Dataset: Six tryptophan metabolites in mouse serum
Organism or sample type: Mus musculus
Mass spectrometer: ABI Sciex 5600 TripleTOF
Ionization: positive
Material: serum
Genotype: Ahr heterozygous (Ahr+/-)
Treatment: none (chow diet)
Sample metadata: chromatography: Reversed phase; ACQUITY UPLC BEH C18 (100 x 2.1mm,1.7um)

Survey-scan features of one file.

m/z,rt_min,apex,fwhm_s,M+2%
502.805,14.38,8.0e3,13,-
478.328,14.38,5.1e3,8,-
503.810,14.38,4.4e3,10,-
497.342,14.42,1.5e6,8,1
524.299,14.42,1.3e4,21,-
399.248,14.42,5.8e3,8,-
276.633,14.42,3.8e3,23,-
297.146,14.42,2.9e3,10,-
495.762,14.42,2.1e3,18,-
676.413,14.46,4.0e3,16,-
791.555,14.46,3.6e3,16,-
385.337,14.46,3.2e3,21,-
397.214,14.46,2.3e3,31,-
836.608,14.46,2.2e3,31,-
728.977,14.46,2.1e3,18,-
773.618,14.46,1.8e3,28,-
257.246,14.46,1.6e3,21,-
502.496,14.46,1.4e3,39,-
731.463,14.46,1.4e3,21,-
343.285,14.51,2.4e4,13,-
725.553,14.51,1.3e4,16,-
810.595,14.51,7.5e3,28,-
802.533,14.51,4.4e3,18,-
400.763,14.51,2.6e3,34,-
589.898,14.51,2.4e3,8,-
730.586,14.51,2.3e3,28,-
707.473,14.51,2.1e3,16,-
727.564,14.51,2.0e3,26,-
614.390,14.51,1.9e3,18,-
567.887,14.51,1.8e3,10,-
684.955,14.51,1.7e3,10,-
83.996,14.51,1.3e3,10,-
703.572,14.55,6.5e4,36,12
546.352,14.55,2.7e4,13,-
687.440,14.55,1.3e3,28,-
545.875,14.55,1.2e3,16,-
544.335,14.63,8.8e4,10,-
480.306,14.63,3.4e4,10,-
550.314,14.63,1.6e4,8,-
540.363,14.63,8.9e3,13,-
290.639,14.63,5.0e3,16,-
590.517,14.63,3.7e3,16,-
280.655,14.63,3.5e3,10,-
502.290,14.63,1.4e3,10,-
522.353,14.68,1.2e6,8,8
289.641,14.68,1.1e4,13,-
528.984,14.68,7.4e3,10,-
641.926,14.68,3.1e3,13,-
805.511,14.68,3.1e3,13,-
643.415,14.68,3.0e3,21,-
549.369,14.68,2.2e3,16,-
654.939,14.68,1.7e3,13,-
632.929,14.68,1.5e3,13,-
381.251,14.68,1.1e3,28,-
572.370,14.72,8.1e3,13,-
640.928,14.72,5.3e3,13,-
505.345,14.72,4.8e3,8,-
608.463,14.72,4.3e3,16,-
352.290,14.72,2.2e3,21,-
618.918,14.72,2.2e3,23,-
736.495,14.72,2.2e3,21,-
654.428,14.72,1.9e3,13,-
506.358,14.72,1.7e3,36,-
782.341,14.72,1.1e3,23,-
482.358,14.76,3.9e4,8,-
333.279,14.76,1.7e3,10,-
630.445,14.76,1.4e3,16,-
663.449,14.76,1.4e3,26,-
738.477,14.76,1.3e3,23,-
685.452,14.76,1.2e3,13,-
878.567,14.76,1.1e3,13,-
343.787,14.81,1.1e4,21,-
725.552,14.81,9.4e3,18,-
621.398,14.81,1.9e3,18,-
727.562,14.81,1.1e3,54,-
716.452,14.85,1.2e3,39,-
675.539,14.89,1.6e3,28,-
506.321,14.94,2.4e3,8,-
284.294,14.94,1.5e3,18,-
596.908,14.94,1.2e3,18,-
548.369,14.98,6.5e4,8,5
570.351,14.98,7.8e3,8,-
464.312,14.98,3.4e3,10,-
599.387,14.98,1.6e3,18,-
510.353,15.02,3.0e5,10,4
532.336,15.02,3.7e4,13,4
508.374,15.02,3.5e4,10,-
530.355,15.02,4.5e3,10,-
283.641,15.02,3.0e3,10,-
468.307,15.02,2.8e3,16,-
598.383,15.02,2.5e3,10,-
274.655,15.02,1.5e3,13,-
304.154,15.02,1.4e3,8,-
591.382,15.07,4.0e3,13,-
385.333,15.07,1.4e3,78,-
672.429,15.07,1.4e3,18,-
661.308,15.07,1.2e3,52,-
771.607,15.11,1.8e3,47,-
754.569,15.11,1.2e3,62,-
423.251,15.15,1.5e3,26,-
265.252,15.20,2.4e4,18,3
780.551,15.24,1.6e5,44,-
788.613,15.24,6.5e4,26,12
802.532,15.24,3.5e4,18,18
813.680,15.24,3.3e4,26,14
810.594,15.24,1.3e4,21,-
830.564,15.24,9.1e3,28,-
762.596,15.24,7.4e3,21,12
838.627,15.24,4.9e3,26,20
787.664,15.24,4.0e3,47,-
339.182,15.24,3.5e3,18,44
822.597,15.24,3.0e3,28,-
828.547,15.24,2.9e3,26,-
836.610,15.24,2.8e3,34,-
247.242,15.24,2.8e3,18,-
834.594,15.24,2.6e3,21,-
824.612,15.24,2.6e3,26,36
786.596,15.24,2.5e3,21,-
852.548,15.24,2.4e3,26,53
730.571,15.24,2.3e3,23,-
778.531,15.24,1.8e3,28,-
719.567,15.24,1.6e3,28,-
794.601,15.24,1.2e3,39,-
860.610,15.24,1.2e3,26,-
759.563,15.24,1.2e3,18,-
706.580,15.24,1.1e3,26,-
844.533,15.24,1.1e3,31,-
283.263,15.28,5.6e4,18,3
536.369,15.28,2.0e4,10,5
380.208,15.28,9.3e3,18,41
812.609,15.28,9.1e3,26,-
800.612,15.28,7.6e3,47,16
814.631,15.28,5.3e3,39,31
558.353,15.28,4.9e3,13,-
835.662,15.28,4.2e3,23,19
660.305,15.28,3.4e3,47,-
772.616,15.28,3.2e3,26,16
784.576,15.28,2.1e3,34,-
812.540,15.28,2.0e3,21,-
822.552,15.28,1.9e3,26,34
870.523,15.28,1.8e3,16,-
799.659,15.28,1.5e3,39,-
324.288,15.28,1.4e3,10,-
666.430,15.33,5.3e3,10,-
799.666,15.33,1.7e3,36,-
864.562,15.33,1.3e3,21,-
823.589,15.33,1.3e3,16,-
764.554,15.33,1.3e3,34,-
594.447,15.33,1.2e3,18,-
822.631,15.33,1.2e3,18,-
826.622,15.33,1.1e3,36,-
779.526,15.33,1.1e3,34,-
781.554,15.37,1.8e5,16,2
674.437,15.37,1.9e3,18,-
509.277,15.37,1.7e3,23,-
482.322,15.45,7.9e3,8,-
524.369,15.50,3.6e5,8,4
546.351,15.50,4.1e4,8,-
290.649,15.50,2.5e3,10,-
311.162,15.50,2.5e3,8,-
281.662,15.50,2.0e3,10,-
531.012,15.50,1.5e3,13,-
680.428,15.50,1.4e3,18,-
902.533,15.50,1.1e3,57,-
826.524,15.50,1.1e3,26,-
407.344,15.54,2.4e3,73,-
418.739,15.54,2.1e3,21,-
487.295,15.54,2.0e3,13,-
532.350,15.54,1.9e3,36,-
794.533,15.54,1.8e3,10,-
869.541,15.54,1.4e3,18,-
809.641,15.54,1.3e3,10,-
380.249,15.54,1.2e3,13,-
864.550,15.54,1.1e3,16,-
790.559,15.67,2.8e3,41,-
398.339,15.71,4.5e3,70,-
478.327,15.71,1.6e3,31,-
429.319,15.76,2.1e3,10,-
385.291,15.76,1.5e3,10,-
482.322,15.84,3.3e4,10,-
506.359,15.84,5.5e3,16,-
291.647,15.84,3.0e3,18,-
524.368,15.89,1.8e6,10,7
546.351,15.89,1.1e5,13,5
552.327,15.89,1.6e4,10,-
814.511,15.89,1.4e4,8,-
522.703,15.89,8.7e3,13,-
290.648,15.89,5.7e3,16,-
543.343,15.89,5.4e3,10,-
593.720,15.89,3.4e3,10,-
281.662,15.89,3.2e3,16,-
592.657,15.93,6.4e3,13,-
531.013,15.93,5.2e3,13,-
311.161,15.93,4.6e3,13,-
312.160,15.93,2.8e3,13,-
864.470,15.93,2.3e3,21,-
680.417,15.93,1.9e3,23,-
778.537,15.93,1.8e3,18,-
762.596,15.97,5.3e3,39,-
815.685,15.97,5.0e3,28,-
814.625,15.97,4.9e3,10,-
835.592,15.97,1.9e3,18,-
846.550,15.97,1.7e3,18,-
399.343,15.97,1.5e3,47,-
730.572,16.02,2.4e3,21,-
435.305,16.02,1.4e3,114,-
385.332,16.02,1.4e3,47,-
353.299,16.02,1.3e3,39,-
799.662,16.02,1.1e3,26,-
802.531,16.10,8.0e3,34,-
398.340,16.10,4.8e3,60,-
496.337,16.10,1.1e3,44,-
303.232,16.15,1.4e4,10,-
508.337,16.15,2.2e3,10,-
550.385,16.19,6.5e4,10,4
572.366,16.19,5.6e3,10,-
532.353,16.23,1.1e3,28,-
717.581,16.23,1.1e3,23,-
355.284,16.27,1.7e3,8,-
818.550,16.32,1.6e3,18,32
279.231,16.36,1.5e4,10,3
830.564,16.36,8.9e3,142,-
689.556,16.36,7.4e3,34,-
828.545,16.36,4.1e3,41,-
336.277,16.36,3.4e3,34,-
811.597,16.36,2.8e3,62,-
822.587,16.36,1.6e3,23,-
711.538,16.36,1.5e3,41,-
806.565,16.40,1.8e4,127,16
466.328,16.40,4.0e3,8,-
552.399,16.40,3.9e3,10,-
508.374,16.40,1.4e3,8,-
283.263,16.45,1.5e3,10,-
510.390,16.53,1.3e4,10,-
468.344,16.53,3.7e3,10,-
538.384,16.58,5.2e3,16,8
650.436,16.62,9.4e3,10,11
337.273,16.62,4.0e3,10,-
672.417,16.62,2.6e3,13,-
355.283,16.66,1.4e4,10,-
377.265,16.66,6.1e3,8,-
263.236,16.66,3.4e3,10,-
367.188,16.79,4.8e3,10,44
822.580,16.79,1.8e3,16,-
487.359,16.84,2.2e3,21,-
443.333,16.88,4.5e3,21,-
399.308,16.88,3.2e3,23,-
717.570,16.88,1.2e3,39,-
680.481,16.92,3.8e3,10,-
622.404,16.97,1.2e3,10,-
538.385,17.01,3.2e4,10,-
560.366,17.01,2.9e3,10,-
444.336,17.01,1.3e3,21,-
676.452,17.01,1.2e3,13,-
359.314,17.01,1.2e3,18,-
791.558,17.05,2.1e3,49,-
256.263,17.09,2.1e3,13,-
329.247,17.18,1.2e5,10,3
385.166,17.18,6.8e3,10,35
311.236,17.18,5.8e3,10,-
373.211,17.18,1.9e3,10,-
771.607,17.18,1.7e3,98,-
812.537,17.18,1.4e3,39,-
790.557,17.22,4.2e3,36,-
813.619,17.22,3.1e3,13,-
717.564,17.22,2.1e3,26,-
846.546,17.22,1.7e3,18,-
772.541,17.22,1.7e3,16,-
822.631,17.22,1.6e3,13,-
305.247,17.22,1.3e3,13,-
798.555,17.22,1.2e3,13,-
122.096,17.22,1.2e3,189,-
775.565,17.22,1.1e3,18,-
338.341,17.27,2.8e4,26,3
848.561,17.27,1.2e3,80,-
255.232,17.31,5.2e3,10,-
237.221,17.31,4.6e3,16,-
352.177,17.31,1.3e3,8,-
706.498,17.35,3.2e3,13,18
694.460,17.44,1.6e3,16,-
580.431,17.53,5.4e3,16,7
764.535,17.53,1.2e3,47,-
576.330,17.57,5.3e3,10,7
553.254,17.57,2.3e3,10,-
531.272,17.57,2.3e3,10,-
701.556,17.61,1.3e4,34,18
269.226,17.61,2.3e3,13,-
305.247,17.74,3.6e4,10,2
287.236,17.74,2.8e3,10,-
361.166,17.74,2.4e3,10,-
464.385,17.74,1.4e3,10,-
758.557,17.83,8.3e3,67,-
756.551,17.87,8.3e4,62,-
804.550,17.87,1.4e4,67,-
679.416,17.87,1.5e3,10,-
774.559,17.87,1.5e3,65,-
763.600,17.92,1.9e3,88,-
846.544,17.92,1.5e3,31,-
773.619,17.92,1.3e3,122,-
757.554,17.96,7.4e4,44,-
790.520,17.96,1.4e4,8,-
812.504,17.96,1.7e3,16,-
552.400,17.96,1.7e3,18,-
801.615,18.00,5.0e3,98,-
772.615,18.09,2.8e3,168,-
637.302,18.09,2.6e3,10,-
659.284,18.09,2.2e3,13,-
799.663,18.09,2.1e3,91,-
606.446,18.13,3.4e3,21,-
822.556,18.13,1.7e3,91,-
819.571,18.13,1.3e3,67,-
788.613,18.17,8.2e4,88,14
369.351,18.17,4.7e4,67,4
813.680,18.17,4.5e4,62,11
281.247,18.17,2.5e4,13,2
263.237,18.17,1.4e4,13,-
800.612,18.17,9.6e3,104,-
812.612,18.17,9.0e3,101,-
337.166,18.17,7.6e3,10,41
778.532,18.17,7.0e3,44,-
787.664,18.17,6.2e3,60,-
815.633,18.17,3.4e3,101,12
245.225,18.17,1.9e3,10,-
802.614,18.17,1.8e3,78,-
614.395,18.17,1.3e3,10,-
854.564,18.22,5.8e3,62,-
838.627,18.22,4.5e3,98,32
824.612,18.22,3.0e3,78,-
786.599,18.22,2.3e3,73,-
832.574,18.22,1.9e3,106,-
313.272,18.22,1.8e3,13,-
705.551,18.22,1.3e3,28,-
828.545,18.22,1.2e3,83,-
836.662,18.22,1.1e3,83,-
331.262,18.26,9.9e3,13,-
791.561,18.35,2.7e3,44,-
357.298,18.35,1.5e3,10,-
772.547,18.35,1.3e3,34,-
787.605,18.39,1.2e3,104,-
501.372,18.39,1.1e3,28,-
790.561,18.43,3.2e3,28,-
818.568,18.43,2.2e3,78,-
457.348,18.43,1.7e3,28,-
816.534,18.48,5.8e3,10,-
678.465,18.48,2.3e3,13,-
552.400,18.61,1.4e4,13,6
785.577,18.61,1.2e3,70,-
792.550,18.65,3.9e3,75,16
803.601,18.65,1.5e3,73,-
783.569,18.86,4.0e4,36,-
357.299,18.95,1.3e4,10,4
339.288,18.95,3.7e3,10,-
379.281,18.95,2.6e3,13,-
265.251,18.95,1.3e3,10,-
782.566,18.99,5.3e4,54,-
784.572,18.99,5.3e3,62,-
730.535,18.99,3.8e3,57,-
578.415,18.99,2.7e3,13,-
768.550,18.99,1.4e3,52,-
603.290,19.17,1.2e3,36,-
